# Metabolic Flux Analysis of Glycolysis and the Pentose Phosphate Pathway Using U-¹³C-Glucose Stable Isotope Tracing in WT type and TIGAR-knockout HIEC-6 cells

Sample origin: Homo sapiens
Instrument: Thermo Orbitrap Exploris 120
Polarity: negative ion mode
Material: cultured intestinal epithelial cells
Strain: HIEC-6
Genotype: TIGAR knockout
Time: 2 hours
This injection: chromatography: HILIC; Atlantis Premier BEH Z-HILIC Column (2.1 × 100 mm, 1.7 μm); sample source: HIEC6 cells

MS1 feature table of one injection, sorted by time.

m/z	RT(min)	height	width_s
190.986	4.61	2.3e5	7
677.204	4.61	1.8e5	3
195.051	4.61	1.6e6	4
398.120	4.61	1.6e6	3
655.223	4.61	8.9e5	2
209.155	4.61	6.7e5	4
175.072	4.61	6.5e5	2
480.123	4.61	5.0e5	3
375.154	4.61	4.8e5	2
912.325	4.61	4.3e5	2
257.043	4.61	3.3e5	3
165.040	4.61	3.2e5	4
216.099	4.61	2.7e5	3
92.034	4.61	2.4e5	7
253.009	4.61	2.4e5	3
574.105	4.61	2.4e5	3
259.091	4.61	2.4e5	2
374.031	4.61	2.2e5	3
319.091	4.61	2.2e5	2
131.046	4.62	1.9e6	2
573.220	4.62	1.3e6	2
171.006	4.62	9.8e5	3
737.226	4.62	8.0e5	2
78.959	4.62	5.9e5	3
245.090	4.62	5.4e5	3
253.144	4.62	2.6e5	4
292.072	4.62	2.5e5	3
243.077	4.62	2.4e5	3
428.109	4.62	2.4e5	2
197.022	4.62	2.3e5	3
994.328	4.62	2.2e5	2
135.030	4.62	2.2e5	5
492.079	4.62	2.1e5	3
433.055	4.62	2.1e5	3
78.958	4.62	2.0e5	2
324.083	4.62	2.0e5	3
359.019	4.62	1.9e5	3
168.043	4.62	7.6e5	2
378.152	4.62	6.8e5	3
201.071	4.62	6.2e5	5
113.036	4.62	5.8e5	1
830.322	4.62	4.6e5	2
299.097	4.62	4.0e5	2
228.064	4.62	3.0e5	2
114.020	4.62	2.5e5	2
388.149	4.62	2.2e5	2
244.167	4.62	2.1e5	2
595.202	4.62	2.0e5	2
178.072	4.62	1.8e5	3
245.075	4.63	1.7e6	2
291.063	4.63	2.3e5	3
258.071	4.64	1.5e6	2
782.247	4.64	1.9e5	2
280.020	4.65	1.8e5	2
281.087	4.65	8.5e5	4
122.072	4.65	3.4e5	5
105.039	4.65	1.4e6	1
234.070	4.65	7.6e5	3
220.974	4.65	4.2e5	4
219.976	4.65	3.9e5	5
144.944	4.65	3.6e5	4
107.045	4.65	3.5e5	3
232.057	4.65	3.5e5	3
106.040	4.65	2.8e5	3
201.049	4.65	2.8e5	3
174.969	4.65	1.8e5	4
72.009	4.66	1.1e6	2
264.998	4.66	3.2e5	3
221.972	4.66	2.1e5	4
265.995	4.66	4.2e5	3
477.069	4.66	2.8e5	3
522.091	4.66	2.5e5	2
395.066	4.66	2.2e5	2
293.087	4.66	2.1e5	4
371.038	4.66	2.1e5	2
72.009	4.67	9.7e5	4
446.152	4.67	5.7e5	3
161.994	4.67	4.7e5	4
144.028	4.67	3.1e5	5
268.041	4.67	2.6e5	4
154.062	4.67	1.1e6	3
100.934	4.67	4.2e5	4
115.921	4.67	3.6e5	3
432.048	4.67	3.1e5	5
217.064	4.67	2.2e5	2
559.072	4.67	2.0e5	3
189.013	4.68	1.7e6	3
350.044	4.68	3.3e5	5
641.075	4.68	1.7e5	3
186.038	4.68	1.7e6	5
192.911	4.68	4.2e5	2
163.991	4.68	2.0e5	4
466.983	4.68	1.9e5	5
596.054	4.69	1.8e5	4
176.895	4.70	4.7e5	2
514.050	4.70	2.0e5	5
172.958	4.70	1.8e5	5
272.883	4.70	9.3e5	4
177.903	4.70	2.0e5	5
196.910	4.70	1.8e5	4
82.954	4.71	4.3e5	2
118.918	4.71	2.3e5	2
273.883	4.71	2.1e5	4
195.906	4.72	1.9e6	4
192.911	4.72	7.1e5	4
656.997	4.72	1.7e5	3
117.929	4.72	1.6e6	5
469.029	4.72	2.9e5	6
266.909	4.72	2.1e5	5
410.987	4.72	1.7e5	4
215.033	4.73	5.8e5	2
196.905	4.73	1.9e5	4
278.981	4.73	1.8e6	2
161.046	4.73	4.2e5	2
239.077	4.73	4.1e5	2
242.960	4.73	2.6e5	2
279.981	4.73	1.8e5	2
308.099	4.74	1.8e5	4
172.109	4.74	6.5e5	1
284.920	4.74	1.9e5	6
180.078	4.74	4.2e5	1
87.056	4.74	3.6e5	1
566.093	4.75	2.1e5	4
343.123	4.75	9.7e5	3
199.072	4.75	5.4e5	1
497.044	4.75	1.8e5	4
180.078	4.76	7.3e5	2
537.190	4.76	4.1e5	2
209.155	4.76	3.2e5	5
298.102	4.76	1.9e6	3
301.077	4.76	1.8e6	4
172.109	4.76	1.8e6	2
332.040	4.76	1.4e6	4
217.096	4.76	1.1e6	2
384.172	4.76	1.1e6	2
127.051	4.76	9.3e5	3
201.025	4.76	8.8e5	15
87.056	4.76	7.5e5	2
203.087	4.76	7.0e5	4
238.081	4.76	6.1e5	3
201.071	4.76	5.6e5	2
462.108	4.76	4.6e5	2
274.058	4.76	4.1e5	3
320.084	4.76	4.0e5	3
380.105	4.76	3.7e5	3
619.193	4.76	3.4e5	2
402.087	4.76	2.4e5	4
544.111	4.76	2.1e5	4
317.024	4.77	9.5e5	2
314.030	4.77	6.3e5	2
159.939	4.77	5.3e5	6
484.090	4.77	3.0e5	4
333.038	4.77	2.8e5	3
460.155	4.77	2.8e5	2
280.003	4.77	2.5e5	2
437.022	4.77	1.8e5	3
558.215	4.77	2.6e5	3
356.017	4.77	2.0e5	3
626.114	4.77	1.7e5	4
136.892	4.78	8.9e5	4
114.949	4.78	5.1e5	9
99.926	4.78	4.6e5	15
570.256	4.78	1.8e5	2
238.913	4.79	2.5e5	5
117.929	4.79	1.6e6	3
118.927	4.79	4.5e5	8
136.892	4.80	7.5e5	2
176.895	4.81	7.5e5	2
280.104	4.81	3.4e5	3
104.035	4.81	3.3e5	3
177.903	4.81	2.6e5	3
192.911	4.81	9.2e5	3
237.953	4.81	1.8e5	19
399.980	4.82	3.4e5	22
196.905	4.82	2.3e5	32
316.979	4.82	2.1e5	16
117.929	4.83	1.7e6	7
236.953	4.83	1.0e6	21
176.895	4.83	7.5e5	2
551.032	4.83	2.4e5	12
410.987	4.83	1.9e5	15
114.934	4.83	8.2e5	13
196.903	4.83	4.1e5	31
190.986	4.83	2.5e5	3
192.911	4.84	1.0e6	2
136.892	4.84	8.6e5	2
209.060	4.84	2.3e5	3
253.086	4.84	3.8e5	3
142.020	4.84	3.3e5	13
335.090	4.84	2.1e5	2
235.979	4.85	2.5e5	39
176.895	4.85	7.5e5	4
196.910	4.85	2.6e5	31
562.988	4.85	2.0e5	15
118.970	4.85	1.8e5	16
135.895	4.86	3.3e5	9
481.983	4.87	5.9e5	15
190.986	4.87	2.4e5	2
192.911	4.87	8.3e5	1
398.982	4.88	2.9e5	16
114.934	4.89	6.8e5	2
480.985	4.89	4.1e5	15
158.939	4.90	1.4e6	2
190.986	4.90	2.6e5	2
203.023	4.90	1.9e5	5
236.971	4.91	1.4e6	10
136.892	4.91	9.1e5	2
176.895	4.92	6.7e5	2
190.986	4.92	2.5e5	3
136.892	4.95	9.0e5	2
168.989	4.95	3.0e5	3
117.929	4.95	1.5e6	4
158.939	4.96	1.4e6	3
136.892	4.96	9.9e5	4
211.929	4.96	1.9e5	11
176.896	4.97	6.0e5	2
135.895	4.97	4.3e5	3
192.911	4.97	8.4e5	3
563.986	4.97	1.8e5	15
191.984	4.98	7.2e5	20
381.108	4.98	2.4e5	3
203.023	4.99	2.1e5	5
176.896	4.99	5.5e5	2
136.892	5.00	1.5e6	5
99.926	5.00	3.4e5	8
236.971	5.01	1.5e6	14
192.911	5.02	7.8e5	1
217.003	5.02	4.7e5	48
117.929	5.02	1.4e6	3
78.959	5.02	1.9e5	9
118.927	5.02	3.8e5	2
192.911	5.03	8.6e5	2
176.895	5.03	7.1e5	3
304.979	5.03	4.4e5	33
132.900	5.03	2.6e5	14
273.883	5.03	2.1e5	5
140.012	5.04	9.4e5	1
135.895	5.04	4.8e5	4
351.971	5.04	2.3e5	3
78.959	5.05	5.8e5	3
284.920	5.05	3.2e5	3
266.909	5.05	2.6e5	3
568.205	5.05	2.4e5	2
329.989	5.05	2.1e5	2
615.093	5.05	2.1e5	2
542.061	5.05	1.8e5	3
298.130	5.05	1.7e5	4
158.939	5.05	1.6e6	6
140.012	5.05	1.3e6	1
299.026	5.05	8.4e5	2
330.987	5.05	3.9e5	2
201.071	5.05	3.5e5	4
311.979	5.05	3.3e5	2
556.165	5.05	3.0e5	2
277.953	5.05	2.8e5	2
688.124	5.05	2.6e5	2
195.051	5.05	2.6e5	2
190.986	5.05	2.6e5	4
217.059	5.05	2.5e5	2
460.058	5.05	2.4e5	3
352.969	5.05	2.0e5	3
215.046	5.05	1.9e5	2
353.966	5.05	1.9e5	2
296.052	5.06	1.0e6	3
759.244	5.06	6.5e5	2
314.973	5.06	4.9e5	2
533.090	5.06	3.2e5	2
378.055	5.06	2.9e5	3
272.007	5.06	2.7e5	3
238.969	5.06	2.5e5	38
203.023	5.06	2.4e5	6
296.099	5.06	2.2e5	2
152.996	5.06	8.7e5	2
136.892	5.07	1.5e6	2
192.911	5.07	8.2e5	2
272.883	5.07	1.0e6	5
191.984	5.07	6.9e5	2
158.939	5.08	1.6e6	4
192.911	5.08	8.9e5	3
176.895	5.08	8.2e5	3
118.927	5.08	4.1e5	5
136.892	5.08	1.4e6	3
167.997	5.08	3.1e5	4
168.989	5.09	3.1e5	9
98.949	5.10	6.2e5	1
118.918	5.10	5.9e5	2
82.954	5.10	5.5e5	2
135.895	5.10	4.4e5	2
100.946	5.10	2.6e5	1
190.986	5.11	2.4e5	2
117.929	5.11	1.3e6	2
136.892	5.13	1.4e6	3
85.004	5.14	1.9e5	33
195.906	5.14	1.9e6	2
132.900	5.14	2.7e5	2
211.929	5.15	2.4e5	13
201.025	5.15	1.6e6	20
116.930	5.15	2.4e5	1
202.026	5.15	2.2e5	33
480.985	5.16	3.6e5	13
190.986	5.16	2.7e5	6
117.929	5.17	1.3e6	2
132.900	5.17	2.4e5	4
195.906	5.17	1.8e6	1
521.983	5.17	2.7e5	24
135.895	5.18	4.9e5	4
203.023	5.19	2.5e5	8
346.056	5.19	4.4e5	3
136.892	5.20	1.5e6	3
176.895	5.20	6.2e5	3
270.003	5.20	1.9e5	31
158.939	5.21	1.3e6	2
328.059	5.21	2.3e5	3
306.077	5.21	1.2e6	3
78.959	5.21	4.7e5	2
118.927	5.21	3.6e5	3
236.971	5.22	1.4e6	2
218.958	5.22	2.6e5	32
136.892	5.23	1.6e6	1
158.939	5.23	1.4e6	1
216.854	5.23	1.3e6	27
176.895	5.23	5.9e5	2
135.895	5.23	5.6e5	4
161.046	5.23	3.4e5	2
192.911	5.23	7.6e5	7
664.118	5.23	4.2e5	3
136.892	5.24	1.5e6	1
132.900	5.25	2.7e5	3
578.901	5.25	1.9e5	24
190.986	5.25	2.7e5	5
236.971	5.26	1.4e6	5
136.892	5.26	1.7e6	3
116.972	5.26	4.2e5	3
176.895	5.27	6.6e5	3
114.949	5.28	2.8e5	7
744.106	5.29	2.3e5	2
562.036	5.29	5.8e5	2
684.084	5.29	4.7e5	2
644.039	5.29	2.9e5	2
667.119	5.30	5.3e5	3
148.052	5.30	3.2e5	1
100.934	5.30	3.0e5	1
719.019	5.30	1.7e5	2
545.071	5.30	1.4e6	3
168.028	5.30	5.1e5	1
115.921	5.30	2.6e5	1
250.031	5.31	3.6e5	2
167.966	5.31	3.0e5	1
318.077	5.31	7.5e5	4
831.137	5.31	5.5e5	2
418.002	5.31	3.9e5	2
853.119	5.31	3.5e5	2
149.056	5.31	1.2e6	1
185.969	5.31	6.8e5	1
193.026	5.31	2.8e5	1
866.073	5.31	2.1e5	2
331.024	5.31	1.7e5	2
129.039	5.32	1.6e6	1
231.099	5.32	1.6e6	2
246.971	5.32	1.2e6	1
86.954	5.32	1.0e6	3
261.987	5.32	9.9e5	3
186.978	5.32	6.9e5	1
170.034	5.32	4.0e5	2
114.949	5.32	3.5e5	7
168.967	5.32	2.7e5	3
403.556	5.32	2.7e5	3
404.559	5.32	2.4e5	2
809.155	5.32	2.3e5	2
308.099	5.32	2.3e5	2
744.007	5.32	2.1e5	2
166.960	5.32	1.4e6	3
374.005	5.32	3.7e5	2
103.949	5.32	3.2e5	3
338.066	5.32	3.1e5	3
187.981	5.32	2.2e5	2
112.012	5.32	2.0e5	2
754.033	5.32	1.9e5	3
85.939	5.32	1.8e5	2
98.939	5.33	1.7e6	3
167.967	5.33	1.7e6	2
84.939	5.33	1.3e6	3
262.985	5.33	1.3e6	3
371.001	5.33	1.1e6	3
201.071	5.33	1.1e6	3
151.063	5.33	8.8e5	2
352.023	5.33	7.7e5	2
225.981	5.33	6.4e5	3
351.025	5.33	6.0e5	2
111.009	5.33	6.0e5	3
138.949	5.33	6.0e5	3
137.965	5.33	5.8e5	3
163.966	5.33	5.5e5	3
116.921	5.33	5.4e5	3
540.036	5.33	5.0e5	3
209.950	5.33	4.8e5	3
263.982	5.33	4.6e5	3
528.080	5.33	4.4e5	3
563.015	5.33	4.2e5	3
372.996	5.33	3.8e5	2
